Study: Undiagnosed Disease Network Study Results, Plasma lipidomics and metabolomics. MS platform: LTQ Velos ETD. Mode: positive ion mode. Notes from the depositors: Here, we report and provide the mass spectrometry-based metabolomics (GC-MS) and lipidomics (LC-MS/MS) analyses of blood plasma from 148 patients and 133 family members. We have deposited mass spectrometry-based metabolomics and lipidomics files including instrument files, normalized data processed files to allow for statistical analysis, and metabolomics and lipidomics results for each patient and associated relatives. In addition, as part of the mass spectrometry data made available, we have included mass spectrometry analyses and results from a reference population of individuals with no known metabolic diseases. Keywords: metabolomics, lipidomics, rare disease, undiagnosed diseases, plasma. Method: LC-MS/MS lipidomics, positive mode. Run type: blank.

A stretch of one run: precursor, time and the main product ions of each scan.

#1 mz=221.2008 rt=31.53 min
mz,intensity
99.121,53
104.991,22
108.910,55
111.058,26
113.045,55
119.085,90
133.136,60
135.163,28
136.133,148
137.079,46
146.085,24
149.109,21
150.175,49
151.082,108
157.189,77
161.072,574
162.066,210
163.027,91
164.103,286
175.136,354
177.082,151
179.127,307
179.965,45
189.085,25
193.140,126
203.087,999
204.134,212
206.146,25

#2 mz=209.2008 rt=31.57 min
mz,intensity
100.131,97
121.046,51
124.107,131
125.013,48
135.120,59
139.134,250
148.966,834
150.029,36
151.137,59
152.133,411
153.089,121
163.107,102
165.086,23
166.160,77
167.061,425
177.188,43
181.076,40
182.184,648
191.048,999
192.195,254

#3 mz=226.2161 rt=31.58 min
mz,intensity
86.118,371
100.065,309
122.092,34
123.041,68
141.000,212
150.124,126
154.031,22
155.111,29
166.022,999
167.103,750
168.176,55
192.218,21
208.052,169
209.250,87

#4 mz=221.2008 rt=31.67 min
mz,intensity
85.115,41
94.003,45
99.139,22
109.040,51
111.040,28
117.988,29
123.093,53
125.020,60
133.011,43
136.067,95
149.124,49
150.196,53
161.194,305
161.996,44
165.175,119
175.185,164
177.113,235
179.132,206
180.012,63
185.228,43
189.036,58
193.139,238
203.188,999

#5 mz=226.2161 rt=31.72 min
mz,intensity
86.027,300
100.024,326
123.055,95
136.067,29
141.049,199
150.052,131
155.100,21
165.066,44
166.015,999
167.065,623
169.124,25
184.141,63
208.040,154
209.103,86

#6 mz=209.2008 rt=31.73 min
mz,intensity
109.101,40
110.147,50
110.966,23
121.146,53
124.063,115
125.049,46
139.176,222
148.953,468
152.197,400
166.173,101
167.044,357
168.070,58
173.140,69
179.153,22
182.214,579
191.071,999

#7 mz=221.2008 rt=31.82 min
mz,intensity
69.090,56
99.117,77
108.145,56
108.999,154
122.155,135
123.033,108
133.039,203
136.066,134
137.045,91
147.011,78
150.094,100
151.038,69
153.084,57
158.106,73
159.058,136
161.093,455
161.987,351
163.093,401
165.175,254
175.116,369
177.012,288
180.039,57
185.192,59
189.167,172
192.141,46
193.220,258
203.160,999
204.210,331

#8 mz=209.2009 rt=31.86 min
mz,intensity
83.113,62
107.053,27
110.067,34
121.085,28
123.911,216
125.043,40
132.997,74
138.139,55
139.083,192
149.015,914
151.106,136
152.050,442
153.012,150
163.091,59
166.168,97
167.013,433
167.890,86
174.008,22
177.192,41
181.183,53
182.151,912
183.177,21
191.072,999
192.203,198

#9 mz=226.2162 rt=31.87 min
mz,intensity
86.070,373
100.081,308
122.076,45
123.061,97
140.111,23
141.035,192
150.056,112
155.030,22
165.096,37
166.023,999
167.073,747
168.099,41
169.103,49
184.067,40
208.084,145
209.144,89

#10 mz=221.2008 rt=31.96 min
mz,intensity
97.018,63
99.055,28
107.051,52
109.145,46
112.006,26
123.039,34
124.123,73
125.009,31
136.961,87
147.098,78
149.172,35
151.137,32
159.173,73
162.135,94
163.211,287
164.179,466
165.192,68
166.991,43
171.157,22
175.208,409
176.014,35
177.164,246
179.076,216
185.090,49
193.241,394
203.151,999
205.156,74

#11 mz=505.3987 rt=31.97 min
mz,intensity
235.093,34
270.874,41
285.264,46
341.205,41
355.241,57
357.422,43
363.428,39
371.036,53
378.277,38
389.215,45
401.432,34
406.058,47
417.413,89
419.448,41
420.180,105
421.168,33
423.265,45
429.450,44
431.373,46
445.339,134
447.377,153
452.391,34
461.337,41
463.362,47
469.505,73
487.441,566
488.451,140
497.093,999

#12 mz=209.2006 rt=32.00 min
mz,intensity
100.119,256
112.038,42
113.121,26
121.072,68
123.095,21
124.157,145
139.165,181
148.954,723
149.945,48
151.160,34
152.141,330
153.113,108
163.117,53
166.161,82
167.101,327
177.157,36
182.202,595
191.034,999
192.154,126
